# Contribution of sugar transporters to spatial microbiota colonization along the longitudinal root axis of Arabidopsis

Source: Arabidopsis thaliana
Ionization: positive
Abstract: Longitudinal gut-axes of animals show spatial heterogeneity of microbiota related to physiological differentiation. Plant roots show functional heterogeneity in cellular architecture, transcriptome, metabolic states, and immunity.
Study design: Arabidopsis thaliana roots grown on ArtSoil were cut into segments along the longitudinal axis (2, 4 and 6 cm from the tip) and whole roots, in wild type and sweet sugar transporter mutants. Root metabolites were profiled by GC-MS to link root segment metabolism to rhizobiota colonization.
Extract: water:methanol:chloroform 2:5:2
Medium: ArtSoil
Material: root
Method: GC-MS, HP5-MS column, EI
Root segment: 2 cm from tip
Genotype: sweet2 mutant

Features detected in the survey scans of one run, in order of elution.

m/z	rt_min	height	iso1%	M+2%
84.1	14.89	1.7e3	-	-
293.1	14.89	2.4e3	-	-
210.1	14.90	2.9e3	-	-
155.0	14.90	2.2e3	-	-
324.1	14.90	1.7e3	36	-
228.0	14.90	1.7e3	-	-
323.1	14.90	2.0e3	-	-
175.0	14.90	3.6e3	-	-
203.0	14.90	3.2e3	-	-
268.1	14.90	3.1e3	-	-
83.0	14.90	2.7e3	-	-
169.0	14.90	2.5e3	-	-
186.0	14.90	2.5e3	-	-
246.1	14.90	2.0e3	-	-
216.1	14.90	1.9e3	-	-
247.1	14.90	1.6e3	-	-
233.1	14.91	1.1e4	-	-
307.1	14.91	9.9e3	32	19
89.0	14.91	9.3e3	-	-
191.1	14.91	8.3e3	21	-
277.1	14.91	8.1e3	-	-
201.1	14.91	7.4e3	-	-
305.1	14.91	7.4e3	-	-
219.1	14.91	6.5e3	-	-
235.1	14.91	5.6e3	25	14
163.0	14.91	4.6e3	17	-
190.0	14.91	4.4e3	-	-
231.1	14.91	4.3e3	-	-
101.0	14.91	4.1e3	-	-
177.0	14.91	4.0e3	-	-
234.1	14.91	3.6e3	-	-
214.0	14.91	3.3e3	-	-
172.0	14.91	3.1e3	-	-
300.1	14.91	2.8e3	27	-
243.0	14.91	2.7e3	-	-
376.1	14.91	2.5e3	37	26
232.0	14.91	2.2e3	-	-
244.0	14.91	2.1e3	-	-
337.1	14.91	2.0e3	-	-
269.0	14.91	1.9e3	-	-
302.1	14.91	1.7e3	-	-
365.1	14.91	1.6e3	36	-
262.0	14.91	1.6e3	-	-
291.1	14.91	8.1e3	30	-
230.1	14.91	5.9e3	-	-
221.0	14.91	4.6e3	26	17
143.0	14.91	3.9e3	-	-
274.1	14.91	3.3e3	-	-
278.1	14.91	3.3e3	-	-
102.0	14.91	2.9e3	-	-
306.1	14.91	2.8e3	-	-
273.1	14.91	2.1e3	-	-
173.0	14.91	1.8e3	-	-
215.0	14.91	1.7e3	-	-
332.1	14.91	1.6e3	-	-
202.1	14.93	7.4e3	-	-
328.1	14.93	3.9e3	28	-
280.1	14.95	3.2e3	-	-
179.0	14.95	2.0e3	-	-
333.1	14.95	1.7e3	-	-
246.0	14.96	1.7e3	-	-
245.1	14.96	4.0e3	-	-
390.1	14.97	2.6e3	38	24
299.2	14.98	1.9e3	-	-
244.1	15.01	7.0e3	-	-
157.0	15.01	6.9e3	19	-
191.0	15.01	6.7e3	19	-
230.0	15.01	2.1e3	-	-
419.1	15.01	1.6e3	40	-
103.0	15.02	1.5e4	13	-
117.0	15.02	1.1e4	-	-
129.0	15.02	6.8e3	-	-
189.0	15.02	6.2e3	-	-
305.1	15.02	4.2e3	-	-
331.1	15.02	3.9e3	33	-
306.1	15.02	2.2e3	-	-
291.1	15.02	2.0e3	-	-
190.0	15.02	1.9e3	-	-
307.1	15.02	1.1e4	31	17
229.1	15.02	4.9e3	-	-
277.1	15.02	3.2e3	-	-
255.0	15.02	1.9e3	-	-
204.1	15.02	7.6e3	-	-
345.1	15.02	3.2e3	-	-
231.1	15.02	3.0e3	-	-
421.2	15.02	2.1e3	-	-
231.0	15.07	1.6e3	-	-
229.1	15.07	1.9e3	-	-
307.1	15.08	2.8e3	32	15
160.0	15.08	2.5e3	-	-
157.0	15.08	2.0e3	-	-
319.1	15.08	8.1e3	35	18
143.0	15.08	2.6e3	-	-
305.1	15.09	2.5e3	-	-
303.1	15.09	2.8e3	-	-
260.0	15.09	2.4e3	-	-
257.0	15.09	1.7e3	-	-
243.0	15.09	1.7e3	-	-
117.0	15.09	1.4e4	-	-
345.1	15.09	4.7e3	-	-
331.1	15.09	4.2e3	-	-
215.1	15.09	3.1e3	-	-
360.1	15.09	2.3e3	-	-
258.0	15.09	2.1e3	-	-
346.1	15.09	1.8e3	-	-
359.1	15.10	5.2e3	-	-
259.0	15.10	3.6e3	-	-
304.1	15.10	3.6e3	-	-
361.1	15.10	3.3e3	-	-
449.1	15.10	3.0e3	-	-
450.2	15.10	2.1e3	-	-
204.0	15.11	3.5e3	-	-
218.1	15.11	3.3e3	-	-
191.0	15.12	6.1e3	-	-
193.0	15.12	3.1e3	-	-
192.0	15.12	2.0e3	-	-
325.0	15.13	9.5e3	31	-
145.0	15.13	3.9e3	-	-
248.9	15.13	3.2e3	-	-
477.0	15.13	3.0e3	38	18
489.1	15.13	2.4e3	51	-
322.9	15.13	2.2e3	-	-
265.9	15.13	2.1e3	-	-
285.0	15.13	2.0e3	29	15
163.0	15.13	1.7e3	-	-
295.1	15.13	1.5e4	34	19
327.0	15.13	1.3e4	33	20
267.0	15.13	1.3e4	25	17
461.0	15.13	1.3e4	44	29
401.0	15.13	1.1e4	40	28
399.0	15.13	9.1e3	42	-
475.0	15.13	8.5e3	45	-
417.1	15.13	8.4e3	34	-
265.0	15.13	6.4e3	-	-
459.0	15.13	5.7e3	37	-
369.1	15.13	4.3e3	37	-
533.0	15.13	3.7e3	53	-
279.0	15.13	3.6e3	-	-
250.9	15.13	3.1e3	-	-
487.1	15.13	2.4e3	50	-
339.0	15.13	3.4e3	31	-
384.9	15.13	3.4e3	39	-
413.0	15.13	2.3e3	-	-
382.9	15.13	1.9e3	36	-
535.0	15.13	1.7e3	38	-
217.1	15.17	1.1e4	-	-
361.1	15.17	3.7e3	26	18
169.0	15.17	1.6e3	-	-
319.1	15.19	1.6e3	-	-
88.0	15.23	3.0e3	-	-
99.1	15.26	2.5e3	-	-
85.1	15.27	4.8e3	-	-
71.1	15.27	5.9e3	-	-
227.0	15.28	2.0e3	-	-
246.0	15.28	2.9e3	-	-
333.1	15.32	3.5e3	37	18
292.1	15.33	3.0e3	-	-
221.0	15.33	3.0e3	-	-
190.1	15.33	2.8e3	-	-
306.0	15.33	1.9e3	-	-
103.0	15.33	8.7e3	-	-
129.0	15.33	8.4e3	-	-
189.0	15.33	8.3e3	-	-
319.1	15.33	3.7e3	-	-
203.0	15.33	3.4e3	-	-
243.1	15.33	3.4e3	-	-
143.0	15.33	2.9e3	-	-
169.0	15.33	2.7e3	-	-
157.0	15.33	2.4e3	-	-
291.0	15.33	2.3e3	-	-
305.1	15.34	5.1e3	-	-
231.1	15.34	4.1e3	28	-
361.1	15.34	3.9e3	-	-
435.2	15.34	2.6e3	39	-
345.1	15.34	2.2e3	-	-
271.0	15.34	2.0e3	31	23
332.1	15.34	1.9e3	-	-
291.0	15.39	2.6e3	-	-
175.1	15.43	3.5e3	-	-
263.1	15.43	2.0e3	-	-
423.2	15.43	2.0e3	44	20
382.1	15.43	1.9e3	-	-
348.2	15.44	3.3e3	32	18
161.0	15.44	2.8e3	17	-
277.1	15.44	1.9e3	31	-
203.0	15.44	1.9e3	-	-
193.0	15.44	1.7e3	-	-
237.1	15.44	6.4e3	25	9
333.1	15.44	3.5e3	30	19
279.1	15.44	1.9e3	24	-
235.0	15.44	1.6e3	-	-
211.0	15.46	8.6e3	15	15
243.0	15.46	6.0e3	19	-
340.1	15.46	3.9e3	26	13
201.1	15.47	2.3e3	-	-
447.2	15.48	2.4e3	42	26
332.1	15.49	2.3e3	-	-
190.1	15.49	2.1e3	-	-
135.0	15.49	8.0e3	-	-
197.0	15.49	4.7e3	-	-
480.1	15.50	2.5e3	-	-
328.9	15.50	2.1e3	-	-
417.1	15.50	2.0e3	-	-
136.0	15.50	1.6e3	-	-
479.1	15.50	3.9e3	-	-
230.1	15.51	2.5e3	-	-
117.0	15.52	1.4e4	16	-
116.0	15.53	7.7e3	-	-
161.0	15.53	3.1e3	-	-
286.2	15.54	1.2e4	30	9
160.0	15.54	2.4e3	-	-
231.0	15.55	2.4e3	-	-
359.1	15.55	9.9e3	31	23
204.1	15.55	9.1e3	-	-
129.0	15.55	9.0e3	-	-
191.0	15.55	8.3e3	21	-
435.2	15.55	7.7e3	34	20
229.1	15.55	6.5e3	-	-
331.1	15.55	6.4e3	-	-
143.0	15.55	5.0e3	-	-
332.1	15.55	3.0e3	-	-
102.0	15.55	2.8e3	-	-
220.0	15.55	2.7e3	-	-
279.1	15.55	2.2e3	-	-
379.1	15.55	1.9e3	-	-
169.0	15.55	1.7e3	-	-
189.0	15.55	1.3e4	-	-
307.1	15.55	1.2e4	27	14
277.1	15.55	1.0e4	-	-
433.2	15.55	9.2e3	44	-
157.1	15.55	7.1e3	19	-
291.1	15.55	3.8e3	-	-
190.0	15.55	3.7e3	-	-
245.1	15.55	3.6e3	-	-
345.1	15.55	3.5e3	38	26
278.1	15.55	3.3e3	-	-
423.2	15.55	2.8e3	42	22
406.1	15.55	1.9e3	-	-
407.1	15.55	1.7e3	-	-
405.1	15.55	1.7e3	-	-
297.0	15.58	1.9e3	25	-
221.1	15.58	7.7e3	23	18
270.2	15.58	3.1e3	-	-
295.1	15.58	3.6e3	33	-
369.1	15.58	1.7e3	-	-
281.0	15.59	3.8e3	-	-
140.0	15.60	9.0e3	-	-
107.0	15.63	5.8e3	-	-
68.1	15.63	4.8e3	-	-
113.0	15.63	4.0e3	-	-
142.0	15.63	2.9e3	-	-
61.0	15.63	1.5e4	7	8
84.1	15.63	1.5e4	-	-
89.0	15.63	1.3e4	-	-
99.1	15.63	1.3e4	-	-
85.1	15.63	1.2e4	-	-
109.1	15.63	1.2e4	-	-
227.1	15.63	1.1e4	19	-
70.1	15.63	1.0e4	-	-
188.1	15.63	9.8e3	-	-
112.1	15.63	9.7e3	-	-
173.1	15.63	9.0e3	-	-
213.1	15.63	8.8e3	20	-
241.1	15.63	8.4e3	23	-
135.1	15.63	8.3e3	16	25
101.0	15.63	7.8e3	-	-
157.0	15.63	7.6e3	-	-
93.1	15.63	7.1e3	-	-
199.1	15.63	6.7e3	25	-
121.1	15.63	6.3e3	17	-
195.1	15.63	6.2e3	-	-
174.1	15.63	6.0e3	-	-
255.1	15.63	5.5e3	-	-
172.1	15.63	5.1e3	-	-
86.0	15.63	5.0e3	-	-
82.1	15.63	4.8e3	-	-
91.0	15.63	4.6e3	-	-
123.0	15.63	4.5e3	-	-
182.1	15.63	4.3e3	-	-
155.0	15.63	3.7e3	-	-
110.1	15.63	3.7e3	-	-
153.1	15.63	3.5e3	-	-
209.1	15.63	3.4e3	-	-
141.1	15.63	3.2e3	-	-
88.0	15.63	2.8e3	-	-
90.0	15.63	2.5e3	-	-
196.1	15.63	2.1e3	-	-
256.1	15.63	1.9e3	-	-
297.1	15.63	1.9e3	22	-
94.0	15.63	1.7e3	-	-
181.1	15.63	1.7e3	-	-
238.1	15.63	1.6e3	-	-
177.0	15.63	1.6e3	-	-
299.2	15.63	1.2e4	31	10
215.1	15.63	1.1e4	-	-
283.2	15.63	7.6e3	26	-
115.0	15.63	6.5e3	-	-
96.1	15.63	6.1e3	-	-
327.2	15.63	5.9e3	-	-
125.1	15.63	5.7e3	-	-
230.1	15.63	5.6e3	-	-
216.1	15.63	5.5e3	-	-
154.1	15.63	5.1e3	-	-
189.1	15.63	5.1e3	-	-
87.0	15.63	5.0e3	-	-
311.2	15.63	4.1e3	-	-
139.1	15.63	3.4e3	-	-
231.0	15.63	2.9e3	-	-
331.1	15.63	2.4e3	-	-
168.1	15.63	2.4e3	-	-
163.0	15.63	2.4e3	17	-
167.1	15.63	2.1e3	-	-
158.0	15.63	1.8e3	-	-
151.0	15.63	1.7e3	-	-
273.1	15.63	1.7e3	26	-
210.1	15.63	1.6e3	-	-
190.0	15.63	1.6e3	-	-
204.1	15.64	4.7e3	-	-
362.1	15.64	4.2e3	-	-
169.0	15.64	3.9e3	-	-
363.1	15.64	2.0e3	24	-
361.1	15.64	9.7e3	-	-
282.2	15.70	4.8e3	31	8
277.1	15.70	2.6e3	-	-
238.1	15.70	2.4e3	-	-
169.0	15.70	2.2e3	-	-
333.1	15.70	1.1e4	33	20
205.1	15.70	8.6e3	22	-
319.1	15.70	8.5e3	32	22
293.1	15.70	3.8e3	-	-
435.1	15.70	1.8e3	43	-
229.0	15.70	1.8e3	-	-
292.1	15.71	1.0e4	-	-
305.1	15.71	9.3e3	-	-
307.1	15.71	3.0e3	30	20
359.1	15.71	2.4e3	34	-
294.1	15.71	2.0e3	34	-
433.2	15.71	2.0e3	47	-
423.1	15.71	1.7e3	33	24
306.1	15.71	3.5e3	-	-
318.1	15.71	1.6e3	-	-
201.1	15.72	2.5e3	-	-
204.1	15.73	5.6e3	-	-
234.0	15.74	2.8e3	27	-
264.0	15.74	1.7e3	-	-
220.0	15.74	1.6e3	-	-
258.0	15.84	1.6e3	-	-
156.0	15.88	6.1e3	-	-
354.1	15.88	4.5e3	-	-
155.0	15.88	3.0e3	-	-
128.0	15.88	2.4e3	-	-
355.0	15.88	1.8e3	35	14
292.0	15.92	1.6e3	-	-
333.1	15.93	3.5e3	-	-
285.0	15.94	1.9e3	-	-
172.0	15.94	4.2e3	-	-
115.0	15.94	3.9e3	-	-
187.1	15.94	3.3e3	-	-
359.1	15.94	1.4e4	34	-
374.2	15.94	1.2e4	34	17
74.1	15.94	1.2e4	-	-
101.0	15.94	8.4e3	-	-
171.0	15.94	6.9e3	-	-
173.0	15.94	6.8e3	-	-
116.0	15.94	6.0e3	-	-
188.1	15.94	5.3e3	-	-
72.0	15.94	5.2e3	-	-
132.0	15.94	4.7e3	-	-
244.1	15.94	4.3e3	-	-
99.0	15.94	3.4e3	-	-
175.0	15.94	3.3e3	-	-
102.0	15.94	3.1e3	-	-
201.0	15.94	2.3e3	-	-
174.0	15.95	3.5e3	-	-
242.0	15.95	2.8e3	-	-
86.0	15.95	2.2e3	-	-
257.1	16.00	4.7e3	-	-
186.0	16.00	4.0e3	-	-
158.0	16.00	3.1e3	-	-
170.0	16.00	1.7e3	-	-
227.0	16.00	5.7e3	-	-
130.0	16.00	5.0e3	-	-
213.0	16.00	2.5e3	-	-
185.0	16.00	2.3e3	-	-
156.0	16.00	2.2e3	-	-
215.0	16.00	2.2e3	-	-
175.1	16.00	1.8e3	-	-
439.2	16.00	1.6e3	-	-
202.0	16.00	3.7e3	-	-
84.0	16.00	2.8e3	-	-
228.0	16.00	1.7e3	-	-
232.1	16.01	2.7e3	-	-
108.0	16.01	1.8e3	-	-
92.9	16.01	1.7e3	-	-
71.1	16.02	6.9e3	-	-
85.1	16.02	5.0e3	-	-
95.0	16.02	1.8e3	-	-
141.0	16.02	1.9e3	-	-
187.0	16.02	1.3e4	-	-
299.1	16.03	2.6e3	28	27
